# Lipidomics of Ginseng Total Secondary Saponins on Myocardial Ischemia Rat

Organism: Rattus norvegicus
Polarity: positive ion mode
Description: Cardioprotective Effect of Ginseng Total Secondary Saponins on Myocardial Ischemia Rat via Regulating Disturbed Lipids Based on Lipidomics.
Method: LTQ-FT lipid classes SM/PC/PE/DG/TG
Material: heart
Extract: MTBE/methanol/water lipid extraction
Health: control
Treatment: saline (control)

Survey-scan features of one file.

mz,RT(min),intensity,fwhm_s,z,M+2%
794.601,18.86,6.7e3,13,-,-
816.583,18.86,5.4e3,25,-,-
413.266,18.86,3.1e3,8,-,-
850.786,18.88,5.6e3,8,-,-
903.820,18.88,4.6e3,8,-,-
425.214,18.91,5.2e3,33,-,-
898.785,18.91,4.1e3,9,-,-
697.541,19.06,6.4e3,17,-,-
810.625,19.06,6.3e3,25,-,-
898.785,19.06,5.0e3,20,-,-
877.804,19.10,5.0e3,8,-,-
566.428,19.10,3.9e3,11,-,-
927.661,19.14,6.2e3,19,-,-
901.804,19.17,3.6e3,8,-,-
403.233,19.22,6.4e3,26,-,-
848.769,19.25,4.8e3,25,-,-
413.266,19.27,4.8e3,13,-,-
794.601,19.38,6.2e3,13,-,-
901.804,19.42,4.3e3,13,-,-
872.770,19.45,5.6e3,10,-,-
962.911,19.46,6.1e3,8,-,-
936.895,19.56,5.1e3,8,-,-
830.551,19.56,5.0e3,48,-,-
848.770,19.56,4.8e3,3,-,-
718.470,19.65,3.9e3,19,-,-
898.785,19.65,3.3e3,11,-,-
849.772,19.66,2.3e3,6,-,-
566.427,19.70,3.8e3,35,-,-
816.583,19.70,3.4e3,19,-,-
803.543,19.71,3.5e3,13,-,-
877.805,19.75,4.3e3,14,-,-
815.490,19.75,2.2e3,12,-,-
834.588,19.75,2.2e3,6,-,-
413.266,19.78,3.5e3,12,-,-
679.491,19.78,1.8e3,10,-,-
900.800,19.96,4.2e3,15,-,-
803.541,19.99,2.8e3,9,-,-
876.802,20.01,5.9e3,10,-,-
425.214,20.06,6.0e3,9,-,-
718.470,20.06,5.9e3,25,-,-
874.785,20.07,5.0e3,27,-,-
703.499,20.11,3.6e3,11,-,-
697.541,20.11,3.1e3,10,-,-
877.804,20.12,2.8e3,8,-,-
681.518,20.19,5.5e3,18,-,-
792.553,20.32,2.0e3,13,-,-
425.215,20.37,6.5e3,28,-,-
810.625,20.37,5.8e3,35,-,-
833.584,20.37,3.6e3,21,-,-
430.244,20.37,2.5e3,8,-,-
877.804,20.39,4.4e3,13,-,-
413.266,20.39,4.3e3,26,-,-
905.679,20.40,4.7e3,15,-,-
697.540,20.40,4.1e3,21,-,-
872.770,20.42,2.7e3,10,-,-
403.233,20.45,4.8e3,20,-,-
429.240,20.47,6.4e3,14,-,-
588.410,20.57,3.3e3,22,-,-
803.542,20.60,3.8e3,40,-,-
875.789,20.60,2.3e3,10,-,-
566.428,20.62,3.8e3,22,-,-
819.517,20.65,2.5e3,13,-,-
681.517,20.72,5.2e3,44,-,-
905.679,20.80,3.6e3,10,-,-
591.240,20.80,2.5e3,9,-,-
810.597,20.85,1.4e3,9,-,-
927.661,20.89,2.6e3,9,-,-
813.657,20.92,4.4e3,21,-,-
875.788,20.92,2.7e3,9,-,-
697.541,20.96,2.4e3,12,-,-
833.584,20.97,2.9e3,10,-,-
905.679,21.07,4.2e3,6,-,-
703.499,21.07,3.7e3,8,-,-
875.787,21.14,2.2e3,14,-,-
591.241,21.18,3.2e3,17,-,-
588.409,21.18,2.8e3,24,-,-
697.541,21.18,2.4e3,6,-,-
413.266,21.19,3.6e3,8,-,-
816.583,21.28,3.2e3,7,-,-
463.318,21.28,2.3e3,6,-,-
792.548,21.40,2.1e3,7,-,-
927.662,21.41,2.4e3,11,-,-
819.517,21.50,3.4e3,29,-,-
830.551,21.51,3.8e3,30,-,-
815.490,21.51,2.9e3,54,-,-
413.266,21.55,3.9e3,24,-,-
703.500,21.55,3.6e3,24,-,-
679.489,21.56,2.7e3,8,-,-
812.654,21.58,6.5e3,48,-,-
876.802,21.58,2.6e3,26,-,-
566.427,21.60,3.1e3,30,-,-
588.410,21.66,3.7e3,17,-,-
697.540,21.70,3.1e3,36,-,-
874.785,21.72,3.4e3,52,-,-
927.661,21.72,2.6e3,9,-,-
816.584,21.72,2.6e3,9,-,-
413.266,21.95,3.4e3,10,-,-
819.515,21.97,2.0e3,15,-,-
566.427,22.07,3.5e3,16,-,-
833.584,22.07,3.4e3,11,-,-
413.266,22.19,3.5e3,7,-,-
679.489,22.31,1.2e3,15,-,-
681.518,22.38,3.8e3,43,-,-
874.786,22.40,2.5e3,6,-,-
819.516,22.47,2.9e3,6,-,-
718.470,22.48,3.8e3,36,-,-
426.218,22.48,1.9e3,8,-,-
819.516,22.70,3.3e3,9,-,-
566.427,22.70,3.2e3,33,-,-
430.243,22.70,2.1e3,6,-,-
905.679,22.76,3.0e3,19,-,-
425.214,22.82,6.8e3,4,-,-
815.491,22.93,3.6e3,24,-,-
566.428,23.03,4.1e3,14,-,-
905.679,23.03,3.4e3,10,-,-
426.217,23.28,1.7e3,8,-,-
876.804,23.28,1.6e3,7,-,-
697.540,23.47,3.5e3,15,-,-
830.550,23.47,3.1e3,21,-,-
430.243,23.47,2.4e3,16,-,-
804.545,23.47,2.3e3,7,-,-
827.438,23.47,2.1e3,11,-,-
816.583,23.49,2.3e3,8,-,-
591.241,23.51,3.8e3,9,-,-
442.192,23.53,2.8e3,17,-,-
905.679,23.56,2.9e3,15,-,-
819.517,23.59,2.7e3,23,-,-
874.785,23.68,2.2e3,27,-,-
679.488,23.73,1.4e3,9,-,-
425.214,23.96,6.0e3,4,-,-
